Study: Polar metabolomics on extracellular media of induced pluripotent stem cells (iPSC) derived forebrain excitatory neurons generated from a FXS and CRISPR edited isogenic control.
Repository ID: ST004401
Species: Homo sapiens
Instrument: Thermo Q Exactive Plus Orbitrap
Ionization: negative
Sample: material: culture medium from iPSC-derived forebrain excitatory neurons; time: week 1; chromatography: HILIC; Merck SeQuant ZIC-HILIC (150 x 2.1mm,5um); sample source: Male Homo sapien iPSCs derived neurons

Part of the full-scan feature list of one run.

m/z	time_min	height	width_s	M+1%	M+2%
139.006	2.98	5.5e4	43	-	-
257.079	2.98	5.1e4	12	-	-
256.095	2.98	5.1e4	7	-	-
121.003	2.98	4.9e4	19	-	-
121.014	2.98	4.3e4	13	-	-
194.905	2.98	3.9e4	9	-	-
211.062	2.98	3.7e4	7	-	-
228.100	2.98	3.3e4	6	-	-
247.095	2.98	3.2e4	6	-	-
100.945	3.00	9.9e4	7	-	-
100.984	3.00	5.0e4	13	-	-
180.041	3.00	4.9e4	16	-	-
136.998	3.00	4.6e4	7	-	-
124.062	3.03	9.0e4	19	-	-
192.077	3.03	6.6e4	16	-	-
152.057	3.03	3.8e4	6	-	-
128.071	3.03	3.7e4	7	-	-
184.097	3.05	1.2e5	42	-	-
223.103	3.05	8.4e4	17	-	-
192.088	3.05	5.3e4	19	-	-
204.052	3.05	4.5e4	20	-	-
211.081	3.05	4.2e4	14	-	-
88.577	3.05	4.1e4	20	-	-
178.081	3.05	4.1e4	6	-	-
137.009	3.05	3.5e4	6	-	-
227.057	3.05	3.3e4	6	-	-
176.093	3.07	7.3e4	88	-	-
178.073	3.07	6.8e4	16	-	-
136.990	3.07	5.4e4	23	-	-
152.082	3.07	5.2e4	22	-	-
139.061	3.07	5.0e4	32	-	-
192.041	3.07	4.7e4	7	-	-
163.050	3.07	4.5e4	17	-	-
134.059	3.07	4.0e4	6	-	-
221.068	3.07	3.5e4	9	-	-
115.014	3.10	1.1e5	61	-	-
95.060	3.10	1.0e5	117	-	-
120.032	3.10	5.9e4	9	-	-
165.091	3.10	5.5e4	27	-	-
107.031	3.10	4.9e4	6	-	-
164.057	3.10	4.8e4	13	-	-
175.098	3.10	4.0e4	9	-	-
76.987	3.12	7.9e4	16	-	-
119.048	3.12	5.1e4	7	-	-
163.025	3.12	4.1e4	7	-	-
147.075	3.12	3.5e4	9	-	-
328.046	3.15	8.0e4	47	-	-
133.991	3.15	6.2e4	10	-	-
168.041	3.15	4.6e4	24	-	-
111.008	3.15	3.7e4	6	-	-
79.956	3.17	9.1e4	20	-	-
93.019	3.17	6.3e4	57	-	-
158.081	3.17	6.3e4	23	-	-
140.071	3.17	4.2e4	7	-	-
182.056	3.17	3.7e4	7	-	-
398.109	3.17	7.8e4	14	-	-
117.020	3.19	2.2e5	16	-	-
172.051	3.19	1.4e5	105	-	-
141.020	3.19	7.5e4	6	-	-
165.018	3.19	6.5e4	24	-	-
163.112	3.19	5.8e4	43	-	-
242.566	3.19	5.3e4	9	-	-
148.070	3.19	5.0e4	7	-	-
224.057	3.19	4.8e4	23	-	-
92.013	3.19	4.8e4	19	-	-
94.037	3.19	4.7e4	22	-	-
273.111	3.19	4.5e4	13	-	-
174.030	3.19	4.5e4	10	-	-
217.109	3.19	4.5e4	7	-	-
71.012	3.19	4.2e4	11	-	-
292.132	3.19	4.1e4	9	-	-
140.107	3.19	3.6e4	10	-	-
335.138	3.19	3.5e4	4	-	-
232.120	3.19	3.3e4	6	-	-
178.081	3.19	3.3e4	6	-	-
242.116	3.19	3.3e4	4	-	-
135.970	3.22	1.2e5	197	-	-
143.070	3.22	5.8e4	32	-	-
355.045	3.24	2.9e5	16	24	-
752.144	3.24	2.1e5	13	56	-
128.926	3.24	8.1e4	9	-	-
534.107	3.24	5.9e4	16	39	-
84.019	3.24	4.9e4	6	-	-
353.027	3.24	4.2e4	17	-	-
254.080	3.24	4.1e4	4	-	-
260.116	3.24	4.0e4	4	-	-
127.014	3.24	3.8e4	7	-	-
403.048	3.24	3.3e4	10	-	-
78.956	3.24	3.1e4	6	-	-
229.092	3.24	3.1e4	6	-	-
279.112	3.24	3.0e4	10	-	-
176.020	3.27	3.0e5	13	21	-
126.930	3.27	1.5e5	7	-	-
352.042	3.27	1.1e5	20	-	-
126.929	3.27	5.8e4	10	-	-
120.995	3.29	2.2e5	117	-	-
88.039	3.29	4.9e4	10	-	-
111.008	3.29	4.6e4	6	-	-
186.067	3.29	4.4e4	7	-	-
729.088	3.31	4.1e4	7	-	-
97.162	3.31	4.1e4	9	-	-
774.126	3.34	8.1e4	10	-	-
136.998	3.34	7.3e4	13	-	-
79.956	3.34	7.2e4	23	-	-
103.998	3.34	6.3e4	9	-	-
367.028	3.34	4.4e4	14	24	-
564.137	3.34	3.2e4	19	36	-
120.032	3.36	4.7e4	14	-	-
258.135	3.36	3.7e4	17	-	-
128.071	3.36	3.4e4	7	-	-
369.044	3.36	3.3e4	13	-	-
124.059	3.38	6.1e4	9	-	-
170.072	3.38	6.0e4	33	-	-
152.082	3.38	5.7e4	39	-	-
151.039	3.38	5.7e4	13	-	-
162.041	3.38	5.7e4	6	-	-
148.070	3.38	5.6e4	80	-	-
124.039	3.38	5.4e4	52	-	-
145.059	3.38	5.1e4	6	-	-
155.045	3.38	5.0e4	16	-	-
300.122	3.38	3.5e4	4	-	-
375.031	3.41	1.0e5	21	30	-
94.037	3.41	5.1e4	22	-	-
438.027	3.41	3.0e4	7	-	-
170.081	3.43	1.2e5	27	-	-
94.040	3.43	1.1e5	39	-	-
340.117	3.43	8.6e4	16	-	-
168.041	3.43	6.6e4	43	-	-
134.071	3.46	3.0e5	75	-	-
117.020	3.46	2.8e5	17	-	-
155.035	3.46	2.4e5	147	-	-
143.035	3.46	2.0e5	94	-	-
158.035	3.46	2.0e5	173	-	-
229.084	3.46	1.6e5	6	-	-
98.035	3.46	1.4e5	78	-	-
172.070	3.46	1.4e5	150	-	-
223.073	3.46	1.4e5	20	-	-
226.073	3.46	1.3e5	42	-	-
227.104	3.46	1.3e5	29	-	-
144.019	3.46	1.3e5	71	-	-
252.100	3.46	1.3e5	37	-	-
240.089	3.46	1.2e5	36	-	-
212.057	3.46	1.2e5	80	-	-
149.035	3.46	1.1e5	146	-	-
153.030	3.46	1.1e5	199	-	-
253.084	3.46	1.0e5	42	-	-
282.111	3.46	9.9e4	3	-	-
207.088	3.46	9.9e4	36	-	-
214.109	3.46	9.2e4	42	-	-
126.030	3.46	9.1e4	88	-	-
123.066	3.46	9.0e4	45	-	-
197.058	3.46	9.0e4	27	-	-
186.041	3.46	8.9e4	55	-	-
149.082	3.46	8.5e4	71	-	-
141.020	3.46	8.5e4	13	-	-
216.052	3.46	8.5e4	67	-	-
131.060	3.46	8.3e4	14	-	-
217.084	3.46	8.1e4	19	-	-
137.071	3.46	7.9e4	13	-	-
149.071	3.46	7.8e4	38	-	-
72.992	3.46	7.8e4	56	-	-
264.101	3.46	7.5e4	38	8	-
126.019	3.46	7.5e4	137	-	-
215.068	3.46	7.4e4	58	-	-
188.082	3.46	7.1e4	22	-	-
129.045	3.46	7.1e4	16	-	-
239.068	3.46	7.0e4	7	-	-
153.066	3.46	6.9e4	30	-	-
215.105	3.46	6.8e4	23	-	-
227.093	3.46	6.6e4	102	-	-
231.100	3.46	6.6e4	19	-	-
180.041	3.46	6.5e4	36	-	-
168.077	3.46	6.4e4	13	-	-
179.093	3.46	6.3e4	9	-	-
199.098	3.46	6.2e4	69	-	-
141.030	3.46	6.1e4	14	-	-
211.081	3.46	5.9e4	10	-	-
176.065	3.46	5.7e4	36	-	-
139.061	3.46	5.7e4	33	-	-
245.116	3.46	5.6e4	9	-	-
268.095	3.46	5.6e4	52	-	-
204.052	3.46	5.6e4	22	-	-
160.087	3.46	5.6e4	7	-	-
217.109	3.46	5.5e4	14	-	-
221.068	3.46	5.5e4	6	-	-
163.070	3.46	5.1e4	27	-	-
127.014	3.46	5.0e4	25	-	-
228.052	3.46	5.0e4	4	-	-
254.116	3.46	4.6e4	27	-	-
156.031	3.46	4.6e4	7	-	-
285.111	3.46	4.5e4	9	-	-
256.084	3.46	4.4e4	35	-	-
284.127	3.46	4.4e4	6	-	-
218.093	3.46	4.4e4	6	-	-
174.049	3.46	4.3e4	7	-	-
160.014	3.46	4.2e4	7	-	-
121.014	3.46	4.0e4	9	-	-
280.132	3.46	4.0e4	10	-	-
140.071	3.46	3.9e4	7	-	-
236.079	3.46	3.9e4	4	-	-
